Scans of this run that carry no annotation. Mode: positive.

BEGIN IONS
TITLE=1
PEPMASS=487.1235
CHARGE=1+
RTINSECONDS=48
487.123 100
177.102 60
311.026 26
213.975 18
265.021 13
283.032 10
309.012 7
281.016 6
70.066 5
390.071 4
149.108 3
267.062 3
430.218 2
195.968 2
293.017 2
57.900 2
205.878 2
55.948 2
END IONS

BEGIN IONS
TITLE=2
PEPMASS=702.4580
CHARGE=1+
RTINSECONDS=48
74.097 100
183.162 88
147.186 20
185.160 17
303.339 9
292.227 8
116.893 4
619.482 4
365.146 4
75.911 4
END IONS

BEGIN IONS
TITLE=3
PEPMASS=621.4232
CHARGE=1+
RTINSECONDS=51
74.097 100
183.162 49
185.159 13
147.186 10
END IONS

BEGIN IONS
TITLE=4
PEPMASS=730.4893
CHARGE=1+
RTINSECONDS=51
74.097 100
183.162 89
185.159 17
147.186 14
292.228 4
401.295 2
403.290 2
END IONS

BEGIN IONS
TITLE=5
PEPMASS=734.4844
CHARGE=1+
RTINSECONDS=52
74.097 100
185.159 53
183.162 53
147.186 13
294.225 4
184.165 3
75.100 3
403.289 2
END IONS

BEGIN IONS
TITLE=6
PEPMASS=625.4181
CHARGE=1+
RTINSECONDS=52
74.097 100
185.159 34
183.162 25
147.185 9
303.329 4
184.166 3
75.100 3
END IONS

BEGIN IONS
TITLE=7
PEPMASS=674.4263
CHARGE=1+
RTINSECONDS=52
74.097 100
183.162 92
185.159 15
147.186 14
220.829 5
153.176 4
590.573 3
431.924 3
END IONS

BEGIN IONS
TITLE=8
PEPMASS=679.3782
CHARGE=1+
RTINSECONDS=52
132.055 100
74.097 70
183.162 26
134.052 16
205.144 13
96.079 13
241.122 11
185.159 10
243.119 5
262.130 4
399.122 4
398.907 4
171.948 4
370.883 4
341.160 4
END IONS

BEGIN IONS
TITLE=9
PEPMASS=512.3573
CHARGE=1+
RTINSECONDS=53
74.097 100
183.162 24
185.159 7
147.185 5
303.333 3
END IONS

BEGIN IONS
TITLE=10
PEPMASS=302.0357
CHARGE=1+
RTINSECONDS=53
243.043 100
279.018 75
297.029 15
232.990 10
233.014 10
225.032 7
123.091 7
241.026 6
125.108 5
302.036 4
243.071 4
96.081 4
82.066 4
198.021 4
261.038 4
261.009 3
74.097 3
235.946 3
251.003 3
190.930 3
86.097 3
69.070 2
98.097 2
END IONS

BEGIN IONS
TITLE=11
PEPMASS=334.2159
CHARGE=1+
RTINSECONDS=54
74.097 100
197.129 22
57.071 11
314.081 7
261.126 5
281.015 3
303.346 3
303.309 2
END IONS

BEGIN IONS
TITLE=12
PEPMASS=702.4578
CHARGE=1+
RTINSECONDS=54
74.097 100
183.162 84
185.159 16
147.186 14
559.628 5
END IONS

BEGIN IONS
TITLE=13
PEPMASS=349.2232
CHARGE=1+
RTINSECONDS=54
74.097 100
260.973 38
242.962 36
107.049 19
331.037 16
57.071 9
177.972 6
214.967 5
120.081 5
259.107 5
259.965 5
204.982 4
231.114 4
186.972 3
224.210 3
296.980 3
283.988 3
159.961 3
232.978 3
232.942 2
END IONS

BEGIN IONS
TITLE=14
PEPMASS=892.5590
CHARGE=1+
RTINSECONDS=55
183.162 100
74.097 68
401.295 21
403.290 13
185.160 13
147.186 12
292.227 7
330.930 3
354.211 3
END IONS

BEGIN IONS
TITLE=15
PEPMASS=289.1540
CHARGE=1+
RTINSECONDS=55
202.086 100
70.066 28
187.063 10
244.108 9
271.143 7
74.097 7
170.060 5
245.058 3
164.118 3
261.054 2
257.130 2
201.102 2
202.064 2
188.070 2
END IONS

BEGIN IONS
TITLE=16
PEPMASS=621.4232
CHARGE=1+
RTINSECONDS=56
74.097 100
183.163 49
185.159 11
147.186 10
221.919 2
END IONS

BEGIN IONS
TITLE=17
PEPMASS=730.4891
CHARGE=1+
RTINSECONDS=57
74.097 100
183.162 81
147.186 17
185.159 16
292.228 4
294.224 2
END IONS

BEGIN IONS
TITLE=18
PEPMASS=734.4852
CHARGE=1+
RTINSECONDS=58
74.097 100
185.159 47
183.163 45
147.186 11
405.285 5
160.825 4
330.379 4
68.024 4
END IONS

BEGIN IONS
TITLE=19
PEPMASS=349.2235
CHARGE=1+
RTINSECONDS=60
74.097 100
260.973 14
331.063 14
242.962 13
57.071 10
107.050 6
259.108 6
120.081 4
231.113 3
177.972 2
160.076 2
END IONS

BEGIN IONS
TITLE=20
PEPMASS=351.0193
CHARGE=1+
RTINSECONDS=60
333.053 100
351.020 69
261.980 13
107.050 11
209.001 10
315.042 5
70.066 3
227.012 3
305.058 2
224.995 2
END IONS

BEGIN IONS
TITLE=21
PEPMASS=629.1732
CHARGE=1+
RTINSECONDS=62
359.072 100
341.062 35
369.056 31
601.177 20
323.050 7
583.164 5
235.019 5
272.003 5
353.016 5
223.252 5
70.066 4
335.054 3
387.068 3
204.998 3
313.067 3
155.153 3
246.024 2
244.959 2
295.056 2
END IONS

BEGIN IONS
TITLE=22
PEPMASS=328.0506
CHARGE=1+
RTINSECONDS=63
305.035 100
205.967 16
287.024 14
187.956 13
244.019 10
259.030 10
70.066 9
269.059 5
328.050 5
261.981 5
151.123 4
262.029 4
323.045 4
226.053 4
74.097 2
83.050 2
END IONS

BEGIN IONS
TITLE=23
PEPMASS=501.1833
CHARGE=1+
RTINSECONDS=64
473.188 100
323.072 71
179.118 18
70.066 18
295.077 16
277.066 11
137.071 8
501.181 7
374.120 7
455.182 6
197.128 5
235.019 5
346.124 5
224.003 5
293.061 5
253.030 5
431.138 5
151.123 4
307.040 3
168.014 3
281.025 3
473.267 3
473.108 3
205.992 3
249.072 2
196.008 2
205.010 2
421.411 2
END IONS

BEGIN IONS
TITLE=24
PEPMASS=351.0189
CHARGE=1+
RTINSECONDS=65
333.053 100
351.019 66
261.980 13
107.050 12
209.001 11
315.043 4
70.066 3
227.011 3
305.058 2
331.062 2
END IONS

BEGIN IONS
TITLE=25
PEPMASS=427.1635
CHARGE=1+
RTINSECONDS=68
197.129 100
72.081 53
156.012 11
98.061 9
217.897 8
70.066 6
169.133 3
303.331 3
END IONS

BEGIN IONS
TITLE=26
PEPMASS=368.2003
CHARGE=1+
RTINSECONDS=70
74.097 100
156.011 45
231.113 25
157.014 22
108.045 18
202.106 16
301.084 13
201.103 12
57.071 8
345.073 8
68.050 6
92.051 5
145.990 5
299.927 5
284.938 5
END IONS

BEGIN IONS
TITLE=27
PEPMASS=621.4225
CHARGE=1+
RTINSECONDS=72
74.097 100
183.162 51
185.159 12
147.186 11
END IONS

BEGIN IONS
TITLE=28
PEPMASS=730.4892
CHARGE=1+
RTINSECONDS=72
74.097 100
183.162 86
185.159 17
147.186 14
292.229 5
401.294 2
403.292 2
END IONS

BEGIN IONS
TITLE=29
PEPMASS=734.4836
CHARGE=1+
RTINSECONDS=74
74.097 100
183.162 50
185.159 49
147.186 13
184.165 3
294.226 3
75.101 2
403.289 2
223.999 2
END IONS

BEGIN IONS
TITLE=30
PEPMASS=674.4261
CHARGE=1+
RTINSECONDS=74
74.097 100
183.162 79
147.186 12
185.159 12
303.316 3
76.026 3
216.036 3
135.881 3
164.009 3
END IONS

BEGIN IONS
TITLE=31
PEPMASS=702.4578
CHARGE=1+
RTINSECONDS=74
74.097 100
183.162 92
147.185 16
185.159 15
303.319 10
292.226 5
612.089 5
638.409 4
63.930 3
END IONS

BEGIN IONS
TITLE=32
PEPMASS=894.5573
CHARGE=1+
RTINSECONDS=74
183.162 100
74.097 76
185.159 29
403.291 20
147.186 15
401.294 14
294.225 6
221.177 6
292.228 5
405.287 5
491.837 2
END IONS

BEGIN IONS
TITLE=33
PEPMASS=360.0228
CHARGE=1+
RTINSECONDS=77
318.997 100
301.030 75
270.993 58
283.020 45
337.007 36
181.097 22
289.005 20
177.971 10
189.998 10
74.097 8
300.995 8
232.976 6
141.994 5
171.988 5
260.972 5
218.866 4
360.024 4
212.753 4
70.066 4
71.068 4
END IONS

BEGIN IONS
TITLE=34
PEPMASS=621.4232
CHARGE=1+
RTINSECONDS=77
74.097 100
183.162 49
185.159 11
147.186 10
END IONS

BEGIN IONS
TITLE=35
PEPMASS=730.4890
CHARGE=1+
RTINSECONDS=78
74.097 100
183.162 80
185.159 16
147.186 12
292.228 5
401.293 2
294.224 2
403.290 2
END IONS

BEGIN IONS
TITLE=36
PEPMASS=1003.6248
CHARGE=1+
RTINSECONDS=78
183.162 100
74.097 53
403.291 31
185.159 26
401.294 25
147.185 16
292.229 9
184.165 5
489.744 4
END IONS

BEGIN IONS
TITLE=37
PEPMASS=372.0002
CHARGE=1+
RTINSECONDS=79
181.097 100
318.996 33
229.101 32
301.030 14
337.007 14
270.993 9
283.021 6
289.003 4
74.097 3
125.071 3
239.983 2
END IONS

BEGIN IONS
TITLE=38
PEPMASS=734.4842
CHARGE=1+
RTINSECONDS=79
74.097 100
183.162 53
185.159 53
147.186 14
294.225 4
75.100 3
184.165 3
303.325 2
END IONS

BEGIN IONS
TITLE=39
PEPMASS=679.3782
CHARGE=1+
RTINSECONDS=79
132.055 100
74.097 66
183.162 24
134.052 17
205.145 15
241.121 15
350.188 9
185.159 9
352.183 8
147.185 6
243.118 6
96.079 5
259.935 4
183.032 4
393.412 4
163.950 4
END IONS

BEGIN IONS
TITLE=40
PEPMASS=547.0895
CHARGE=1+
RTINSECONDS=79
318.997 100
301.031 50
337.007 47
270.994 40
283.019 25
289.004 14
303.333 13
181.097 12
301.067 8
360.021 7
533.747 7
END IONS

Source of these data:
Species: Bacillus subtilis
Sample: treatment: asulam
Study: ChemProp2-Xenobiotic Metabolism
